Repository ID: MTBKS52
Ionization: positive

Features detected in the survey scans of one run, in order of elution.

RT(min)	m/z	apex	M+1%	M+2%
0.06	111.974	3.0e0	-	-
0.07	147.047	4.1e0	-	-
0.08	110.019	5.1e0	-	-
0.09	151.955	9.1e0	-	-
0.11	153.953	7.1e0	-	-
0.12	111.029	2.6e1	-	-
0.14	191.937	4.1e0	-	-
0.14	142.962	2.2e1	-	-
0.15	117.956	1.0e1	-	-
0.15	107.957	1.0e1	-	-
0.15	154.972	8.1e0	-	-
0.17	128.948	1.9e1	-	-
0.18	112.951	8.1e0	-	-
0.19	109.964	2.0e0	-	-
0.21	110.018	5.1e0	-	-
0.22	111.028	2.0e1	-	-
0.22	129.046	7.5e0	-	-
0.22	130.009	7.3e0	-	-
0.23	106.993	6.1e0	-	-
0.25	130.971	6.0e1	-	-
0.27	117.939	1.9e1	-	-
0.28	102.086	3.0e0	-	-
0.30	110.013	4.1e0	-	-
0.31	159.964	2.1e1	-	-
0.31	115.122	3.0e0	-	-
0.32	114.970	8.1e0	-	-
0.32	119.074	5.1e0	-	-
0.33	113.966	2.9e1	-	-
0.33	128.042	3.0e0	-	-
0.34	106.986	4.1e0	-	-
0.35	171.983	6.1e0	-	-
0.36	128.957	3.1e1	-	-
0.36	146.975	3.1e0	-	-
0.37	147.043	6.1e0	-	-
0.37	130.037	3.0e0	-	-
0.37	107.064	3.0e0	-	-
0.38	149.954	1.7e1	-	-
0.38	139.967	1.4e1	-	-
0.39	130.970	6.1e1	-	-
0.41	107.958	1.0e1	-	-
0.41	129.039	7.1e0	-	-
0.42	102.102	4.6e0	-	-
0.42	112.953	4.1e0	-	-
0.43	143.045	6.1e0	-	-
0.44	128.949	1.9e1	-	-
0.45	186.958	4.1e1	-	-
0.46	159.956	1.5e1	-	-
0.46	110.015	3.1e0	-	-
0.47	111.018	1.9e1	-	-
0.47	119.049	4.1e0	-	-
0.49	135.942	1.3e1	-	-
0.49	118.938	9.1e0	-	-
0.50	101.050	1.3e1	-	-
0.50	114.977	8.1e0	-	-
0.53	142.961	2.3e1	-	-
0.53	107.949	7.3e0	-	-
0.53	116.973	3.0e0	-	-
0.53	313.039	3.0e0	-	-
0.54	221.067	3.0e0	-	-
0.55	113.962	1.9e1	-	-
0.56	193.909	9.1e0	-	-
0.56	114.965	8.1e0	-	-
0.56	107.078	4.1e0	-	-
0.56	471.767	3.0e0	-	-
0.57	467.811	4.7e0	-	-
0.58	130.970	8.7e1	-	-
0.58	102.096	9.1e0	-	-
0.58	156.969	8.9e0	-	-
0.58	101.038	7.6e0	-	-
0.59	119.058	5.1e0	-	-
0.60	186.958	4.5e1	-	-
0.61	142.964	1.7e1	-	-
0.63	304.905	3.0e0	-	-
0.65	118.941	1.0e1	-	-
0.65	101.047	8.1e0	-	-
0.65	131.983	3.8e0	-	-
0.67	130.969	5.0e1	-	-
0.70	153.037	7.0e1	-	-
0.71	256.944	6.6e1	-	-
0.71	296.942	6.2e1	-	-
0.71	110.266	3.8e1	-	-
0.71	385.972	2.8e1	-	-
0.72	415.882	1.0e2	-	-
0.72	129.030	8.3e1	-	-
0.72	263.933	8.1e1	-	-
0.72	110.311	1.8e1	-	-
0.73	152.036	7.2e1	-	-
0.73	133.001	6.9e1	-	-
0.73	105.004	6.1e1	-	-
0.73	222.900	1.8e1	-	-
0.78	1032.514	1.0e2	-	-
0.80	914.534	7.6e1	-	-
0.84	176.900	4.9e1	-	-
0.86	177.065	5.1e1	-	-
0.90	139.060	7.1e1	-	-
0.92	265.019	8.4e1	-	-
0.94	448.166	1.0e2	-	-
0.97	482.033	2.5e1	-	-
1.01	104.107	3.8e1	-	-
1.01	307.060	2.4e1	-	-
1.02	130.048	5.2e1	-	-
1.05	396.030	4.5e1	-	-
1.06	275.986	3.1e1	-	-
1.07	495.016	4.4e1	-	-
1.07	141.014	2.6e1	-	-
1.07	733.006	1.3e1	-	-
1.09	138.055	4.8e1	-	-
1.11	243.984	2.1e1	-	-
1.11	199.009	1.2e1	-	-
1.12	127.046	1.9e1	-	-
1.12	230.993	1.0e2	-	-
1.13	231.991	1.6e1	-	-
1.14	147.078	5.8e1	-	-
1.14	362.978	2.0e1	-	-
1.15	338.098	9.4e1	-	-
1.15	102.058	1.5e1	-	-
1.15	324.952	7.1e0	-	-
1.16	169.014	8.0e1	-	-
1.16	101.039	1.2e1	-	-
1.17	101.023	1.8e1	-	-
1.18	148.063	8.1e1	-	-
1.18	130.061	3.1e1	-	-
1.18	113.020	2.2e1	-	-
1.19	309.098	4.7e1	-	-
1.20	175.032	1.7e1	-	-
1.20	603.097	5.1e0	-	-
1.21	215.007	8.6e1	-	-
1.21	142.030	8.5e0	-	-
1.22	179.045	1.4e1	-	-
1.23	342.127	6.1e0	-	-
1.24	347.026	1.7e1	-	-
1.24	131.043	1.3e1	-	-
1.25	139.026	1.8e1	-	-
1.26	128.970	1.3e1	-	-
1.28	157.019	1.6e1	-	-
1.29	148.061	5.6e1	-	-
1.29	383.071	2.6e1	-	-
1.29	113.967	1.3e1	-	-
1.30	116.080	6.1e0	-	-
1.31	158.967	3.8e1	-	-
1.34	161.092	1.0e2	-	-
1.34	246.978	1.4e1	-	-
1.34	125.031	8.1e0	-	-
1.34	396.017	2.1e1	-	-
1.36	143.957	1.3e1	-	-
1.36	114.976	9.3e0	-	-
1.36	405.991	4.1e0	-	-
1.37	141.956	5.0e1	-	-
1.37	147.079	2.1e1	-	-
1.37	202.956	1.7e1	-	-
1.40	111.025	2.4e1	-	-
1.40	113.968	1.4e1	-	-
1.40	348.942	1.0e1	-	-
1.41	114.972	9.1e0	-	-
1.41	426.017	6.4e0	-	-
1.43	104.056	3.0e1	-	-
1.43	162.021	1.1e1	-	-
1.44	130.059	1.4e1	-	-
1.44	113.044	6.2e0	-	-
1.45	251.068	6.9e1	-	-
1.45	118.089	1.0e1	-	-
1.48	179.052	4.5e1	-	-
1.48	102.090	5.1e0	-	-
1.49	141.962	5.3e1	-	-
1.49	127.033	9.6e0	-	-
1.50	461.978	4.2e1	-	-
1.51	299.001	9.4e0	-	-
1.51	143.036	6.1e1	-	-
1.51	125.023	4.2e1	-	-
1.52	113.026	6.0e1	-	-
1.52	463.971	1.2e1	-	-
1.52	495.022	5.6e0	-	-
1.53	187.026	3.3e1	-	-
1.53	128.951	1.4e1	-	-
1.53	171.017	8.3e0	-	-
1.54	519.013	5.6e0	-	-
1.55	175.028	6.5e1	-	-
1.55	524.019	9.1e0	-	-
1.56	409.013	5.8e1	-	-
1.56	309.114	1.5e1	-	-
1.56	157.016	7.9e1	-	-
1.57	147.030	6.1e1	-	-
1.57	111.008	4.0e1	-	-
1.57	232.991	1.2e1	-	-
1.58	119.064	5.1e0	-	-
1.60	229.164	3.8e1	-	-
1.64	186.952	1.8e1	-	-
1.67	140.956	5.1e0	-	-
1.69	286.975	3.0e0	-	-
1.70	130.052	3.8e1	-	-
1.71	307.088	1.5e1	-	-
1.71	203.036	7.1e0	-	-
1.73	141.960	8.4e1	-	-
1.73	337.095	4.4e1	-	-
1.73	186.949	2.1e1	-	-
1.73	117.934	7.1e0	-	-
1.73	673.170	1.1e1	-	-
1.74	148.055	1.1e1	-	-
1.76	102.054	4.1e0	-	-
1.76	185.977	3.9e0	-	-
